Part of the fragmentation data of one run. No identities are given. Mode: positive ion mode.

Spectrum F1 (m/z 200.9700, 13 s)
190.988 999
162.993 264
200.972 254
134.998 250
84.960 171
172.978 151
191.989 103
153.009 87
116.988 57
144.983 45
102.970 23
163.994 23
135.999 20

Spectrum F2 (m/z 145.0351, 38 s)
122.019 999
84.960 203
97.008 72
102.970 34
121.966 30
98.096 29
98.060 23
78.997 22

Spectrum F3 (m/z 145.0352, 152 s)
122.019 999
84.960 174
97.007 78
121.966 50
117.070 44
104.009 34

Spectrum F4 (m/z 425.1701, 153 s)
187.038 999
425.167 571
242.044 551
309.074 428
72.081 325
408.145 242
284.093 69
277.049 67
70.065 66
59.075 51
67.997 50

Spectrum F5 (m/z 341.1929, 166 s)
341.192 999
70.066 246
183.150 89
110.149 59
118.857 54
316.297 53
86.097 52
166.135 48

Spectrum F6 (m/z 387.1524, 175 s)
387.152 999
247.082 649
369.250 319
84.081 110
145.993 71
116.070 67
271.206 65
126.903 65
120.100 64
301.016 61
99.051 58
89.915 57

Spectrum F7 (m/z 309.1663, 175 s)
309.165 999
291.157 39
136.061 31
101.059 20
88.022 17
91.054 17
86.976 15
70.065 14

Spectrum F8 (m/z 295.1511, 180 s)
295.148 999
86.097 85
72.081 76
196.983 62
268.771 60

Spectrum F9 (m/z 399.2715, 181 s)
399.271 999
259.083 31
86.097 29
369.866 29
347.895 25
358.057 24
71.070 20

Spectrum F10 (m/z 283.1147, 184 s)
283.115 999
265.104 124
209.114 62
84.081 57
121.064 39
237.112 33

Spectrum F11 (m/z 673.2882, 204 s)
344.173 999
343.165 409
673.280 106
204.062 99
260.749 84
415.659 79
180.102 73
90.117 65

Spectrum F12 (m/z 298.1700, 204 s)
298.171 999
269.107 419
251.096 106
270.108 105
252.141 90
280.134 88
279.157 81
139.036 71
137.940 69
120.846 62
91.912 61
202.925 59
238.047 58

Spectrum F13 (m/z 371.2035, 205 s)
371.205 999
353.193 29
279.157 21
87.068 17
65.899 14
65.913 13

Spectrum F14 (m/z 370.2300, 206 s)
370.227 999
84.081 34
124.141 28
127.070 24
88.949 23
127.851 23

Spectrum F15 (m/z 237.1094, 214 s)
237.110 999
177.128 171
95.085 121
81.070 115
91.909 108
93.070 106
173.131 105
91.914 100
207.114 89
67.054 81
81.017 80
107.085 78
79.054 73
109.101 72

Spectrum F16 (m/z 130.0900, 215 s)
84.081 999
130.086 278
97.007 90
88.953 50
107.950 46
86.006 45
125.961 36
89.940 36
84.044 34
72.937 33
71.929 31
85.084 28
78.997 28

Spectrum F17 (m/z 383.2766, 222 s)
301.154 999
383.278 519
273.159 139
302.157 136
301.189 38
365.197 32
274.163 27
202.050 25

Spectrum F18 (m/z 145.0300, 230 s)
122.019 999
84.960 151
97.007 99
121.966 63
117.070 53
78.997 30
104.009 28

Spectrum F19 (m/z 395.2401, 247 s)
395.244 999
377.231 494
97.101 75
169.100 61
211.148 60
77.878 49
50.958 46

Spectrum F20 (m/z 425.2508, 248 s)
425.253 999
133.100 98
176.986 54
254.985 51
95.085 46
91.912 45

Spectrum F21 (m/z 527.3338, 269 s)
527.341 999
411.219 300
429.232 106
393.207 72
217.156 72
364.828 70
187.201 67
151.982 65
145.951 63
56.957 49
53.067 46

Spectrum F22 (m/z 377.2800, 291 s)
377.285 999
119.086 264
121.101 207
145.101 204
278.703 170
159.118 168
264.273 167
61.986 151
102.938 147
50.010 116

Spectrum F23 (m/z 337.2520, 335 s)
337.255 999
227.178 184
213.164 124
319.242 111
81.070 106
109.101 95
227.144 95
173.133 92
145.101 49
159.117 47
279.210 44
157.101 40
121.101 37
107.086 37

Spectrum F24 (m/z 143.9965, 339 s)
122.019 999
84.960 879
121.966 835
62.929 183
120.023 148
97.007 141
102.970 111
120.965 50
103.955 34
128.062 31
79.018 28
116.001 27
103.053 24
120.981 21

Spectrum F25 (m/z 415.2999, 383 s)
415.302 999
115.036 370
255.210 258
273.223 79
243.796 66
225.079 61
69.097 51

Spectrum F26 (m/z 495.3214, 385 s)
431.323 999
495.323 811
427.280 138
205.811 72
352.969 72
461.051 68
53.084 57

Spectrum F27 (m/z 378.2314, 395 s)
337.205 999
355.215 489
319.194 428
243.091 82
103.071 62

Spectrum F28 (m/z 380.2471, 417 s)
339.220 999
321.210 599
357.231 547
340.226 71
380.252 61
338.188 59
244.931 54
283.274 47
86.058 45
139.934 44
139.922 42

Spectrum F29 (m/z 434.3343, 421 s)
273.220 999
255.210 596
274.225 321
256.215 280
415.318 113
161.132 108
416.325 89
173.133 81
91.912 63
199.765 62
74.010 60
109.996 54
57.009 50
66.979 45

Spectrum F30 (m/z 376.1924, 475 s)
335.166 999
333.152 269
340.976 67
185.130 63
311.695 54
202.115 53
86.118 47

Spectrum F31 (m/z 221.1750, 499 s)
156.969 999
138.959 406
113.964 148
81.019 113
72.937 73
94.026 69
115.942 58
179.986 40
90.947 32
131.974 30
174.980 29

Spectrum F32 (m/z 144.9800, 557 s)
121.966 999
62.929 212
103.955 101
144.982 26

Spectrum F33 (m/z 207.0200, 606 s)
115.964 999
133.974 228
184.001 111
164.650 61
147.637 58
118.361 57
79.224 56
58.569 52

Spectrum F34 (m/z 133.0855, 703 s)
89.059 999
89.002 229
123.964 150

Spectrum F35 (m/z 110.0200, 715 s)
87.004 999
77.999 256
88.004 160
72.937 114
90.947 66
97.009 38
96.009 29
86.006 24

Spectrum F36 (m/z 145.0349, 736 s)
122.019 999
121.966 210
84.960 137
97.007 72
62.929 49
104.008 35
102.970 26
78.997 22
103.955 21

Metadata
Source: Mus musculus
Acquired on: Q Exactive
Treatment: BBS (control)
Sleep: sleep deprivation
Material: stool
Strain: C57BL/6N
Time: pre sleep deprivation
Extract: methanol-water (1:1)
Latitude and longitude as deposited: 42.06 N, 87.67 W
Method: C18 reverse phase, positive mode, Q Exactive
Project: ONR Primary - Stool
Accession: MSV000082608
